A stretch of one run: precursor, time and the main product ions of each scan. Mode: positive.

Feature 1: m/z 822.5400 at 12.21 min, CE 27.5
ProductMz;rel_int
86.097;6
146.982;7
167.980;6
184.074;100
639.535;4
822.540;15

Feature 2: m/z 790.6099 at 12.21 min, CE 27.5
ProductMz;rel_int
86.097;5
91.949;4
184.074;100
185.077;2
186.079;2

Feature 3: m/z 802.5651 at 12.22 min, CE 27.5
ProductMz;rel_int
57.070;4
71.086;3
85.102;3
86.097;3
91.953;8
120.967;4
164.009;5
184.074;100
185.078;23
186.079;9
215.108;2
485.683;2
573.300;2
661.543;4
710.016;2
759.519;4

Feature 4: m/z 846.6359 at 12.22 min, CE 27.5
ProductMz;rel_int
71.086;3
81.070;3
85.101;3
86.097;41
91.949;7
95.085;4
119.086;4
146.982;84
184.074;72
243.206;3
355.321;12
381.044;3
467.922;3
489.238;6
611.442;3
641.447;3
641.550;11
663.534;100
787.535;16
838.083;4

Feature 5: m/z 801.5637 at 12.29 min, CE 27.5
ProductMz;rel_int
86.097;4
184.074;100
185.078;12

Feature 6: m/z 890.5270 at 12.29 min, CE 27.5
ProductMz;rel_int
71.059;5
84.906;5
86.097;27
91.949;10
96.022;4
97.934;4
99.062;4
102.890;5
146.982;66
167.980;11
184.074;28
280.186;5
608.057;5
617.551;18
639.533;57
763.528;28
779.485;7
822.538;100

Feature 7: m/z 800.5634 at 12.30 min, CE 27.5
ProductMz;rel_int
86.097;4
184.074;100

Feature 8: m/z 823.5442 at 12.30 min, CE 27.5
ProductMz;rel_int
86.097;17
146.982;39
147.986;2
167.980;3
184.074;100
185.078;10
618.555;6
639.531;2
640.538;17
764.535;3
823.539;8

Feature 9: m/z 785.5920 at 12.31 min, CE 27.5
ProductMz;rel_int
79.994;3
86.097;6
91.949;6
91.955;5
146.982;11
184.074;100
185.078;9
259.781;2

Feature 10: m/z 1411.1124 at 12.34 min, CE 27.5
ProductMz;rel_int
105.875;47
145.958;54
146.982;100
228.115;49
242.200;41
255.244;51
627.634;52
710.519;83

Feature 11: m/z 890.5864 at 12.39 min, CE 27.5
ProductMz;rel_int
71.059;7
81.921;5
86.097;29
91.951;25
146.982;100
184.074;58
252.756;7
314.049;5
615.341;10
617.550;26
639.535;87
681.504;6
763.531;39
792.589;7
822.612;30

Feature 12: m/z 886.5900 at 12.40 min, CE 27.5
ProductMz;rel_int
86.097;48
91.950;90
146.983;81
232.207;22
547.858;20
635.539;82
644.041;20
676.391;23
703.374;26
759.533;100
818.605;25

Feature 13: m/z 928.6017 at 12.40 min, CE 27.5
ProductMz;rel_int
78.091;15
86.097;34
91.949;42
146.983;69
150.940;16
368.700;19
677.550;100
801.531;27
860.606;26

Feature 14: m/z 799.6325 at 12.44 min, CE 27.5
ProductMz;rel_int
86.097;4
184.074;100
185.078;23
186.078;11

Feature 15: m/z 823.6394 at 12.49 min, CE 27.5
ProductMz;rel_int
81.070;2
86.097;23
87.100;3
91.954;2
146.982;66
147.986;3
184.074;100
185.078;11
618.554;11
639.531;3
640.538;28
764.530;6

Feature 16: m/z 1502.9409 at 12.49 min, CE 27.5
ProductMz;rel_int
108.943;6
119.583;7
126.055;24
137.056;6
138.056;19
139.164;7
144.066;24
168.066;10
186.076;48
187.081;13
192.628;9
192.645;8
204.087;100
205.091;37
206.093;7
264.269;53
265.273;37
266.276;8
290.088;13
291.091;9
497.916;8
631.617;11

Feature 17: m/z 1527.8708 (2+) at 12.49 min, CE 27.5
ProductMz;rel_int
294.854;5
352.063;16
407.345;6
450.114;7
585.347;9
595.772;6
635.854;7
974.711;8
1197.803;71
1198.805;100
1254.048;8
1306.777;11
1509.873;21
1527.874;46
1847.958;9
2721.502;9

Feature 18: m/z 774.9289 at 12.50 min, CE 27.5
ProductMz;rel_int
86.097;4
91.953;7
95.086;2
120.966;9
132.988;3
145.998;2
164.009;15
184.074;100
185.078;15
186.079;7
216.943;2
307.301;6
352.063;12
463.224;4
633.524;10
731.496;7

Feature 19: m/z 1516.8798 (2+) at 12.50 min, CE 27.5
ProductMz;rel_int
352.064;8
476.636;9
686.667;9
743.392;9
1197.807;100
1198.809;97
1199.800;22
1306.773;13
1527.880;15
2667.661;15

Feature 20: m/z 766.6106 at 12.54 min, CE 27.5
ProductMz;rel_int
86.097;4
91.953;3
184.074;100

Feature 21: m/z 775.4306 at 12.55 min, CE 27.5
ProductMz;rel_int
83.913;5
91.953;27
106.977;6
120.967;12
132.987;9
137.821;5
146.982;9
164.009;16
184.074;100
185.077;18
186.079;8
199.181;5
206.957;6
234.855;5
352.063;42
464.232;7
527.499;7
634.524;10
664.935;7
732.500;8

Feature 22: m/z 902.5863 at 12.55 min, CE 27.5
ProductMz;rel_int
85.903;8
86.097;31
91.950;54
97.006;7
140.186;6
146.982;48
155.118;8
176.943;8
203.773;8
300.693;7
341.309;10
406.174;8
629.552;17
630.636;8
651.533;100
775.527;39
834.596;25

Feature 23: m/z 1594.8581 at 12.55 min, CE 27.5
ProductMz;rel_int
141.339;21
171.140;19
228.298;22
284.119;20
295.541;22
1197.801;100
1428.493;38

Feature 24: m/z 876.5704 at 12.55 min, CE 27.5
ProductMz;rel_int
71.926;16
86.097;80
91.953;57
146.982;100
179.837;16
184.074;33
234.021;17
495.869;19
523.113;18
566.378;16
603.531;22
609.781;17
625.504;38
625.588;27
749.519;23
759.530;18

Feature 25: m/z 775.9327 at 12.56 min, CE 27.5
ProductMz;rel_int
91.954;19
113.045;6
113.849;6
120.966;8
131.062;7
146.982;8
164.009;7
184.074;100
185.077;15
352.062;20
421.482;8
423.316;6
697.261;8
732.498;7

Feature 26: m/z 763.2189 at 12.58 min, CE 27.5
ProductMz;rel_int
86.097;4
91.058;2
167.056;2
184.074;100
185.078;5
299.062;2
300.063;2
301.061;3
302.061;2

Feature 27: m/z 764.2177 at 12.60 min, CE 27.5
ProductMz;rel_int
86.097;4
184.074;100
185.077;15
186.079;2

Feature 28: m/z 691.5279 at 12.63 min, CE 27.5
ProductMz;rel_int
58.906;20
76.088;19
91.948;41
91.954;47
184.076;19
257.032;20
427.906;19
435.340;21
525.938;20
691.533;100

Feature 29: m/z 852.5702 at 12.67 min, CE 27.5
ProductMz;rel_int
74.891;3
86.097;30
91.953;25
143.071;3
146.982;100
184.074;18
579.535;28
601.518;50
711.041;4
725.514;29
784.585;26

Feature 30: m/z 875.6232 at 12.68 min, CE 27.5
ProductMz;rel_int
73.108;11
86.097;21
91.952;51
146.982;19
184.074;100
185.077;19
358.359;10
365.756;11
368.158;12
624.570;96
748.567;52

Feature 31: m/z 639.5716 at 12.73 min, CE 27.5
ProductMz;rel_int
57.070;70
71.086;89
85.101;61
91.953;100
97.101;48
108.975;34
244.145;43
391.071;53
476.883;43
533.497;49
582.490;47

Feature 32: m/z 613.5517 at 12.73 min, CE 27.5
ProductMz;rel_int
57.070;100
71.086;99
85.102;59
91.952;84
207.192;26
432.765;28
523.808;29

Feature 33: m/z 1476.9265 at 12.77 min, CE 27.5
ProductMz;rel_int
126.055;32
138.055;21
144.066;14
156.154;16
186.077;53
204.087;100
205.091;38
241.293;17
264.271;29
265.273;34
311.966;15
330.900;16
576.844;19
605.604;28
1177.686;20

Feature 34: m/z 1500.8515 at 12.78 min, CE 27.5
ProductMz;rel_int
116.785;14
129.115;13
149.580;14
184.074;40
186.075;17
192.515;13
204.087;21
257.985;16
258.322;15
352.064;17
459.114;17
621.837;16
699.110;18
1171.787;100

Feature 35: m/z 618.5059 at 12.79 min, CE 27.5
ProductMz;rel_int
72.975;13
91.950;56
357.847;18
401.314;16
405.276;15
406.181;16
506.388;18
618.509;100

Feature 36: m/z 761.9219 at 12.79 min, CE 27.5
ProductMz;rel_int
86.097;3
184.074;100
185.078;11
186.078;3

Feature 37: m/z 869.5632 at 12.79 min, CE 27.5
ProductMz;rel_int
86.097;17
91.949;51
96.115;13
146.982;100
175.176;15
212.824;15
221.042;16
579.928;17
601.516;43
628.534;25
784.585;32
811.600;36

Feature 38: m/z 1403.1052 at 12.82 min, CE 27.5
ProductMz;rel_int
146.982;100
188.009;3
579.537;18
601.429;3
601.518;32
605.551;21
627.534;50
725.510;23
751.526;30
784.587;22
810.599;23

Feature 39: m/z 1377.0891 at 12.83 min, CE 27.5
ProductMz;rel_int
146.982;100
197.783;11
266.775;11
515.440;12
579.537;27
601.515;46
725.506;27
784.583;17
845.115;12

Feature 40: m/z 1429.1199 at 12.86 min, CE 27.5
ProductMz;rel_int
146.982;100
467.257;5
605.552;35
627.534;98
627.642;2
751.528;46
810.600;39

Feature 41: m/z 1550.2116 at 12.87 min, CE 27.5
ProductMz;rel_int
125.000;2
146.982;3
184.074;100
185.077;6
762.596;2

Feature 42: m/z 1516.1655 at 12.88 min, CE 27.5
ProductMz;rel_int
106.670;3
140.014;3
146.983;4
184.074;100
375.543;3
643.856;3
721.222;3
795.787;3
1189.806;3
1266.906;3

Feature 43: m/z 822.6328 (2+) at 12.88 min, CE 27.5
ProductMz;rel_int
125.000;3
146.982;14
184.074;100
617.553;7
639.534;22
763.528;11

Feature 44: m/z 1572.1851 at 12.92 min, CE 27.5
ProductMz;rel_int
122.301;5
133.620;5
138.236;4
146.841;5
146.982;69
160.958;6
181.509;5
184.074;100
198.089;9
233.502;7
322.969;7
384.058;8
579.536;16
581.487;10
601.520;26
602.522;16
627.536;26
628.540;24
725.511;16
751.530;17
784.587;22
785.590;16
810.596;21
811.605;14
1013.801;9

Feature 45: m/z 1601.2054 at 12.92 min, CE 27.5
ProductMz;rel_int
125.000;4
146.982;11
184.074;100
185.078;8
198.090;3
605.556;3
606.560;3
607.559;2
627.535;6
628.538;9
629.541;6
751.531;3
752.529;4
753.538;4
810.608;2
811.609;4
812.613;4

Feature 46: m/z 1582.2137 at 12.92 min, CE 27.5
ProductMz;rel_int
127.633;7
129.862;8
146.982;63
163.366;8
175.804;10
184.074;100
267.765;11
540.517;12
546.063;20
627.537;44
636.162;12
735.535;32
751.524;25
794.634;15
810.604;30
1035.306;17
1462.745;14
1516.598;16

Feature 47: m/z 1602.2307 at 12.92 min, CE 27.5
ProductMz;rel_int
125.000;5
146.982;8
184.074;100
184.099;2
185.078;11
185.091;2
186.078;2
461.168;2
517.157;2
627.530;3
628.533;5
629.543;4
650.592;3
712.711;2
751.526;4
753.534;2
811.605;3
878.901;2

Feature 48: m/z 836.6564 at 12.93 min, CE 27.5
ProductMz;rel_int
86.097;44
87.100;4
91.953;10
95.086;4
97.102;2
111.117;2
130.003;2
146.982;100
184.074;63
185.078;4
188.009;3
430.122;2
532.220;2
588.324;2
631.566;16
651.587;8
652.593;12
653.558;39
724.042;2
777.569;13

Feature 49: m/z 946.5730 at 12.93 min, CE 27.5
ProductMz;rel_int
86.097;29
91.948;14
91.954;22
146.982;100
253.923;8
433.751;9
605.551;28
627.535;71
682.914;8
751.527;39
810.609;37

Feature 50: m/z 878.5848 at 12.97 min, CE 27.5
ProductMz;rel_int
81.070;2
86.097;29
91.948;2
95.086;2
146.982;100
467.254;3
605.552;24
627.534;69
751.527;39
810.601;30

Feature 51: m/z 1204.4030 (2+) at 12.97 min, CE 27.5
ProductMz;rel_int
198.089;5
205.723;2
275.208;2
279.098;2
398.038;2
464.362;3
467.256;4
508.374;3
605.553;30
606.558;9
627.535;94
628.537;30
628.632;4
751.528;78
752.532;27
810.600;100
811.603;33
960.161;3
960.390;3
1001.658;4
1599.241;4

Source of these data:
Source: Mus musculus
Acquired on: Thermo Q Exactive Orbitrap
Material: blood plasma
Treatment: vehicle
Medium: control diet
Run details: diet: ctrl; chromatography: Reversed phase; Thermo Acclaim C30 (150 x 2.1mm,3um); sample source: Plasma
Project: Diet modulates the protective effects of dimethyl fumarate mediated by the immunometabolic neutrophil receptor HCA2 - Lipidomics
